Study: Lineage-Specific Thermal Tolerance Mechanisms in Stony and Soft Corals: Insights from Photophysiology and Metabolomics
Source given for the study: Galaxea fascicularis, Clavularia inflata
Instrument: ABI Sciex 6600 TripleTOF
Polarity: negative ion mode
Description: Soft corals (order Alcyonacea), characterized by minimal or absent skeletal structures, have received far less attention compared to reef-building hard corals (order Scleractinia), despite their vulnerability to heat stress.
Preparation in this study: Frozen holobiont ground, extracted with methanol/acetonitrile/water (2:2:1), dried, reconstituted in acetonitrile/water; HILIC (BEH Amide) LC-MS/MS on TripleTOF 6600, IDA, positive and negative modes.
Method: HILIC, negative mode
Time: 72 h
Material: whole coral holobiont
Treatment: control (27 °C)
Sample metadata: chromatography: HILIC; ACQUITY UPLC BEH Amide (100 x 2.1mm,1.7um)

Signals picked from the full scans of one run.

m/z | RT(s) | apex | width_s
270.061 | 101 | 5.6e3 | 14
793.541 | 101 | 4.4e3 | 9
667.332 | 101 | 3.6e3 | 9
371.186 | 101 | 2.8e3 | 10
407.205 | 101 | 2.8e3 | 6
428.112 | 101 | 2.6e3 | 4
572.272 | 101 | 3.1e4 | 19
641.315 | 101 | 8.5e3 | 13
246.066 | 101 | 7.1e3 | 5
563.320 | 101 | 5.7e3 | 7
623.341 | 101 | 4.6e3 | 9
861.541 | 102 | 4.1e3 | 9
527.253 | 102 | 4.0e3 | 10
171.102 | 102 | 3.8e3 | 23
216.087 | 103 | 3.8e4 | 24
446.121 | 103 | 1.2e4 | 10
202.071 | 103 | 1.0e4 | 31
316.103 | 103 | 4.6e3 | 25
537.305 | 103 | 2.1e4 | 10
600.300 | 103 | 6.5e3 | 10
908.558 | 103 | 5.4e3 | 16
974.597 | 103 | 3.8e3 | 7
522.271 | 104 | 2.6e4 | 12
597.326 | 104 | 1.8e4 | 8
187.097 | 104 | 1.3e4 | 5
358.153 | 104 | 1.1e4 | 5
228.050 | 104 | 5.6e3 | 34
936.636 | 104 | 4.4e3 | 9
186.023 | 104 | 4.1e3 | 7
151.076 | 104 | 4.1e3 | 5
301.216 | 104 | 3.5e3 | 12
125.097 | 104 | 3.4e3 | 3
423.200 | 104 | 2.7e3 | 13
739.426 | 104 | 2.4e3 | 6
429.112 | 104 | 2.4e3 | 9
911.575 | 105 | 2.7e4 | 12
405.149 | 105 | 2.4e4 | 10
939.605 | 105 | 1.3e4 | 19
252.054 | 105 | 9.2e3 | 69
331.139 | 105 | 8.1e3 | 5
930.605 | 105 | 7.4e3 | 10
349.150 | 105 | 6.5e3 | 3
699.360 | 105 | 5.5e3 | 4
934.568 | 105 | 4.2e3 | 12
180.066 | 105 | 2.5e3 | 5
265.110 | 105 | 3.5e4 | 5
277.107 | 105 | 3.5e4 | 5
724.523 | 105 | 3.0e4 | 18
909.561 | 105 | 1.3e4 | 18
585.212 | 105 | 1.3e4 | 7
279.111 | 105 | 7.4e3 | 14
221.117 | 105 | 6.0e3 | 12
457.330 | 105 | 5.0e3 | 5
342.117 | 105 | 4.1e3 | 28
661.351 | 105 | 2.5e3 | 4
197.020 | 105 | 2.3e3 | 7
552.329 | 106 | 3.2e4 | 6
540.278 | 106 | 1.4e4 | 8
521.286 | 106 | 1.4e4 | 15
391.211 | 106 | 1.3e4 | 19
824.655 | 106 | 7.2e3 | 7
379.106 | 106 | 7.0e3 | 10
541.275 | 106 | 6.6e3 | 10
893.600 | 106 | 4.5e3 | 11
477.143 | 106 | 3.8e3 | 10
806.606 | 106 | 3.6e3 | 5
624.428 | 106 | 3.6e3 | 7
507.269 | 106 | 2.7e3 | 16
259.062 | 106 | 2.5e3 | 11
523.262 | 107 | 1.9e4 | 7
551.338 | 107 | 1.2e4 | 7
822.637 | 107 | 6.7e3 | 5
261.016 | 107 | 5.6e3 | 7
246.061 | 107 | 5.1e3 | 12
410.181 | 107 | 4.9e3 | 3
214.031 | 107 | 4.3e3 | 29
355.116 | 107 | 4.1e3 | 20
427.216 | 107 | 3.9e3 | 3
89.024 | 107 | 3.6e3 | 10
403.125 | 107 | 3.5e3 | 26
573.162 | 107 | 3.2e3 | 4
293.070 | 107 | 3.7e4 | 12
187.024 | 107 | 3.3e4 | 37
870.661 | 107 | 3.2e4 | 7
248.077 | 107 | 2.9e4 | 10
844.607 | 107 | 2.4e4 | 9
315.195 | 107 | 2.2e4 | 4
253.093 | 107 | 1.6e4 | 24
305.086 | 107 | 1.4e4 | 10
354.118 | 107 | 1.1e4 | 11
550.314 | 107 | 1.1e4 | 7
255.061 | 107 | 8.7e3 | 12
207.050 | 107 | 8.6e3 | 10
131.034 | 107 | 6.9e3 | 10
350.108 | 107 | 6.0e3 | 11
429.298 | 107 | 6.0e3 | 7
474.260 | 107 | 5.2e3 | 39
372.135 | 107 | 4.1e3 | 3
408.112 | 107 | 3.7e3 | 22
284.044 | 107 | 3.5e3 | 6
169.050 | 107 | 3.1e3 | 14
575.190 | 107 | 3.0e3 | 8
454.208 | 107 | 2.9e3 | 8
232.041 | 107 | 2.9e3 | 7
177.128 | 107 | 2.9e3 | 5
96.960 | 107 | 2.6e3 | 8
868.642 | 108 | 3.0e4 | 5
356.145 | 108 | 2.9e4 | 12
337.236 | 108 | 2.8e4 | 4
323.097 | 108 | 1.1e4 | 10
895.648 | 108 | 9.1e3 | 3
84.009 | 108 | 9.0e3 | 9
319.226 | 108 | 7.5e3 | 3
893.622 | 108 | 6.7e3 | 4
544.308 | 108 | 6.6e3 | 4
355.248 | 108 | 6.2e3 | 3
594.292 | 108 | 6.0e3 | 3
490.305 | 108 | 4.4e3 | 4
339.141 | 108 | 4.2e3 | 12
345.170 | 108 | 4.1e3 | 37
332.098 | 108 | 3.7e3 | 9
922.619 | 108 | 3.5e3 | 3
379.175 | 108 | 3.3e3 | 44
876.631 | 108 | 2.8e3 | 5
912.635 | 109 | 3.8e4 | 5
859.616 | 109 | 3.7e4 | 13
794.610 | 109 | 3.6e4 | 7
856.640 | 109 | 3.6e4 | 7
857.614 | 109 | 3.1e4 | 12
832.599 | 109 | 2.9e4 | 9
872.621 | 109 | 2.2e4 | 7
392.142 | 109 | 1.1e4 | 5
413.180 | 109 | 1.1e4 | 21
369.129 | 109 | 1.1e4 | 18
725.527 | 109 | 8.6e3 | 21
387.089 | 109 | 7.3e3 | 32
878.611 | 109 | 6.6e3 | 7
892.603 | 109 | 5.6e3 | 9
593.337 | 109 | 5.6e3 | 6
890.596 | 109 | 3.0e3 | 3
904.593 | 109 | 2.6e3 | 7
818.587 | 109 | 3.9e4 | 9
898.618 | 109 | 3.6e4 | 12
349.200 | 109 | 3.2e4 | 7
432.106 | 109 | 1.7e4 | 16
305.175 | 109 | 1.3e4 | 19
938.572 | 109 | 1.1e4 | 9
331.190 | 109 | 1.0e4 | 3
545.293 | 109 | 1.0e4 | 4
538.263 | 109 | 9.4e3 | 5
101.024 | 109 | 9.0e3 | 10
494.237 | 109 | 9.0e3 | 5
317.211 | 109 | 8.6e3 | 4
222.070 | 109 | 8.3e3 | 11
849.466 | 109 | 8.2e3 | 7
313.180 | 109 | 7.2e3 | 3
880.629 | 109 | 6.7e3 | 9
884.613 | 109 | 6.7e3 | 4
256.085 | 109 | 6.5e3 | 12
558.191 | 109 | 4.9e3 | 12
926.648 | 109 | 3.6e3 | 6
367.211 | 110 | 3.7e4 | 9
842.632 | 110 | 3.6e4 | 7
337.070 | 110 | 2.2e4 | 13
423.106 | 110 | 1.3e4 | 12
574.186 | 110 | 1.2e4 | 11
910.579 | 110 | 1.2e4 | 4
264.065 | 110 | 1.0e4 | 10
294.071 | 110 | 9.6e3 | 13
940.614 | 110 | 9.3e3 | 18
781.594 | 110 | 6.7e3 | 12
572.172 | 110 | 6.4e3 | 13
453.125 | 110 | 5.8e3 | 9
519.318 | 110 | 5.0e3 | 3
200.003 | 110 | 4.4e3 | 8
159.029 | 110 | 4.4e3 | 14
554.259 | 110 | 3.9e3 | 12
348.093 | 110 | 3.1e3 | 10
497.272 | 110 | 2.7e3 | 5
399.186 | 110 | 2.6e3 | 7
170.996 | 111 | 2.4e4 | 21
894.596 | 111 | 1.2e4 | 10
840.601 | 111 | 1.2e4 | 5
167.082 | 111 | 1.2e4 | 16
653.376 | 111 | 1.0e4 | 11
363.180 | 111 | 9.2e3 | 22
768.596 | 111 | 9.2e3 | 6
323.185 | 111 | 7.8e3 | 7
397.185 | 111 | 7.7e3 | 22
838.584 | 111 | 7.1e3 | 4
321.170 | 111 | 6.3e3 | 16
373.200 | 111 | 5.9e3 | 4
339.183 | 111 | 3.0e3 | 10
160.039 | 111 | 2.8e3 | 14
234.044 | 111 | 3.1e4 | 34
148.007 | 111 | 2.9e4 | 30
896.608 | 111 | 2.4e4 | 10
850.594 | 111 | 2.2e4 | 9
462.117 | 111 | 1.8e4 | 14
191.019 | 111 | 1.2e4 | 28
